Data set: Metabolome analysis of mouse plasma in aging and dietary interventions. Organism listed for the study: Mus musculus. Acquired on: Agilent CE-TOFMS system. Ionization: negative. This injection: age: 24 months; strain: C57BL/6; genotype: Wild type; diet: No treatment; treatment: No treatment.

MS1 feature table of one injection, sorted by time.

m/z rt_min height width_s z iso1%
61.181 20.35 2.4e3 5 - -
60.954 20.35 2.4e3 11 - -
61.203 20.36 2.4e3 4 - -
118.742 20.38 1.6e3 5 - -
121.740 20.38 1.4e3 6 - -
60.238 20.39 5.8e3 5 - -
118.844 20.39 1.4e3 8 - -
120.721 20.40 3.1e3 7 - -
60.654 20.42 3.7e3 7 - -
61.113 20.42 3.1e3 7 - -
61.792 20.42 1.6e3 4 - -
58.847 20.44 4.1e3 7 - -
61.290 20.44 2.1e3 5 - -
59.959 20.45 7.3e3 9 - -
120.491 20.45 3.9e3 4 - -
61.090 20.45 3.0e3 18 - -
120.779 20.45 2.8e3 9 - -
61.308 20.45 2.0e3 5 - -
119.802 20.46 8.9e3 5 - -
123.989 20.47 1.8e3 5 - -
92.582 20.47 1.7e3 8 - -
61.564 20.47 1.7e3 5 - -
120.203 20.48 7.1e3 5 - -
61.527 20.48 1.7e3 7 - -
91.036 20.49 1.9e3 10 - -
77.024 20.49 1.9e3 21 - -
59.850 20.50 8.8e3 4 - -
60.831 20.52 2.8e3 5 - -
61.354 20.52 2.2e3 5 - -
121.265 20.52 2.1e3 7 - -
118.161 20.52 2.0e3 6 - -
118.097 20.52 1.9e3 6 - -
60.138 20.53 8.7e3 6 - -
120.173 20.53 7.2e3 7 - -
120.319 20.53 4.9e3 8 - -
682.024 20.53 1.6e3 101 - -
59.824 20.54 9.5e3 7 - -
121.701 20.54 1.5e3 11 - -
121.188 20.55 2.4e3 3 - -
61.199 20.55 2.3e3 7 - -
118.122 20.55 2.0e3 6 - -
92.291 20.57 3.4e3 5 - -
92.660 20.57 1.5e3 6 - -
60.116 20.58 8.7e3 6 - -
199.170 20.58 2.6e3 8 - -
61.399 20.59 1.8e3 7 - -
118.958 20.60 1.6e3 6 - -
60.600 20.63 3.5e3 7 - -
92.548 20.63 1.8e3 10 - -
60.238 20.65 5.9e3 5 - -
118.211 20.66 2.0e3 10 - -
121.663 20.66 1.5e3 3 - -
58.972 20.67 4.3e3 5 - -
61.113 20.67 2.7e3 7 - -
120.958 20.67 2.3e3 7 - -
123.990 20.67 1.8e3 11 - -
150.048 20.67 1.4e3 25 - -
60.292 20.68 5.3e3 5 - -
92.397 20.68 2.6e3 10 - -
92.447 20.68 2.2e3 7 - -
61.235 20.68 2.2e3 4 - -
60.555 20.69 3.7e3 8 - -
91.041 20.69 2.4e3 5 - -
106.025 20.69 1.9e3 5 - -
61.815 20.69 1.5e3 3 - -
121.136 20.70 2.7e3 7 - -
119.809 20.72 8.8e3 5 - -
60.365 20.72 4.6e3 9 - -
58.793 20.72 4.3e3 7 - -
61.299 20.72 2.2e3 9 - -
60.709 20.73 3.2e3 13 - -
61.746 20.73 1.4e3 5 - -
121.175 20.74 2.4e3 6 - -
120.172 20.75 7.0e3 5 - -
61.673 20.75 1.5e3 5 - -
58.972 20.77 4.3e3 5 - -
121.496 20.78 1.7e3 13 - -
120.357 20.79 4.7e3 6 - -
60.690 20.79 3.4e3 11 - -
58.660 20.84 3.9e3 3 - -
60.881 20.84 2.6e3 5 - -
199.169 20.84 1.6e3 5 - -
65.999 20.84 1.5e3 25 - -
61.245 20.85 2.1e3 7 - -
61.774 20.85 1.4e3 7 - -
60.233 20.86 5.8e3 6 - -
121.182 20.86 2.4e3 7 - -
124.035 20.86 1.8e3 7 - -
60.121 20.87 9.2e3 8 - -
60.166 20.87 7.0e3 21 - -
120.383 20.87 4.8e3 5 - -
118.274 20.87 2.1e3 6 - -
61.331 20.87 2.0e3 5 - -
118.964 20.87 1.7e3 7 - -
118.882 20.87 1.5e3 5 - -
121.701 20.87 1.5e3 5 - -
92.162 20.88 5.4e3 6 - -
61.090 20.88 3.0e3 11 - -
121.598 20.88 1.7e3 5 - -
117.934 20.88 1.4e3 7 - -
119.732 20.89 9.7e3 6 - -
121.143 20.89 2.8e3 6 - -
194.984 20.89 2.4e3 9 - -
120.185 20.91 7.0e3 6 - -
120.281 20.91 5.1e3 7 - -
118.514 20.91 1.9e3 8 - -
61.700 20.91 1.6e3 6 - -
60.383 20.92 4.6e3 4 - -
123.994 20.92 1.8e3 19 - -
121.438 20.92 1.7e3 5 - -
58.629 20.93 3.7e3 7 - -
60.835 20.93 2.8e3 3 - -
61.372 20.93 2.0e3 5 - -
121.522 20.94 1.6e3 6 - -
94.992 20.95 1.8e3 70 - -
118.767 20.95 1.7e3 6 - -
118.318 20.96 2.0e3 5 - -
61.591 20.96 1.6e3 7 - -
77.023 20.96 1.6e3 8 - -
121.765 20.96 1.4e3 7 - -
58.727 20.97 4.1e3 8 - -
58.785 20.97 4.1e3 6 - -
58.585 20.97 3.3e3 5 - -
60.772 20.97 2.8e3 4 - -
92.381 20.98 2.6e3 6 - -
61.426 20.98 1.9e3 5 - -
121.483 20.98 1.8e3 7 - -
106.021 20.98 1.8e3 23 - -
61.107 20.99 3.0e3 7 - -
307.118 20.99 1.5e3 5 - -
94.018 21.01 3.9e3 7 - -
124.036 21.01 1.6e3 5 - -
61.568 21.03 1.7e3 6 - -
121.611 21.03 1.6e3 6 - -
120.868 21.06 2.6e3 5 - -
58.941 21.07 4.5e3 5 - -
60.935 21.07 2.5e3 7 - -
60.184 21.08 6.9e3 17 - -
92.526 21.08 1.8e3 4 - -
121.515 21.08 1.7e3 3 - -
89.024 21.08 1.4e3 15 - -
120.274 21.09 5.3e3 11 - -
118.097 21.09 1.9e3 4 - -
120.606 21.11 3.3e3 5 - -
92.413 21.11 2.5e3 7 - -
61.327 21.11 2.0e3 5 - -
61.573 21.12 1.7e3 8 - -
123.990 21.13 1.7e3 16 - -
89.025 21.13 1.5e3 27 - -
60.627 21.15 3.4e3 5 - -
61.308 21.15 2.1e3 14 - -
118.933 21.15 1.8e3 5 - -
124.039 21.15 1.4e3 6 - -
58.776 21.16 4.1e3 5 - -
122.046 21.16 2.8e3 6 - -
144.990 21.16 2.5e3 14 - -
106.025 21.17 1.6e3 5 - -
58.731 21.18 4.2e3 5 - -
118.211 21.18 1.9e3 5 - -
61.418 21.18 1.8e3 4 - -
58.558 21.19 3.4e3 6 - -
92.447 21.19 2.2e3 5 - -
119.860 21.21 7.6e3 7 - -
59.940 21.21 7.4e3 5 - -
60.663 21.21 3.1e3 4 - -
60.822 21.21 2.9e3 7 - -
121.662 21.21 1.6e3 7 - -
61.090 21.22 3.1e3 11 - -
194.984 21.22 2.4e3 5 - -
118.869 21.22 1.5e3 4 - -
60.206 21.23 6.3e3 11 - -
120.529 21.23 3.8e3 5 - -
121.676 21.23 1.4e3 10 - -
123.993 21.24 2.0e3 11 - -
61.591 21.24 1.6e3 4 - -
118.558 21.25 1.9e3 5 - -
60.166 21.26 6.8e3 4 - -
60.681 21.26 3.2e3 10 - -
118.609 21.26 1.8e3 5 - -
92.313 21.27 3.1e3 3 - -
117.983 21.28 1.5e3 6 - -
60.112 21.31 8.8e3 3 - -
58.753 21.31 4.1e3 7 - -
92.268 21.31 3.6e3 5 - -
194.989 21.31 2.8e3 24 - -
61.582 21.31 1.6e3 5 - -
120.664 21.32 3.1e3 7 - -
121.316 21.32 1.9e3 4 - -
106.025 21.32 1.7e3 5 - -
344.977 21.32 1.4e3 25 - -
150.047 21.33 1.5e3 4 - -
61.847 21.33 1.4e3 7 - -
121.823 21.33 1.3e3 5 - -
61.217 21.34 2.3e3 7 - -
92.313 21.35 3.3e3 3 - -
92.492 21.35 1.9e3 7 - -
58.489 21.36 2.0e3 5 - -
77.023 21.36 1.9e3 10 - -
92.162 21.37 8.7e3 17 - -
60.717 21.38 3.1e3 6 - -
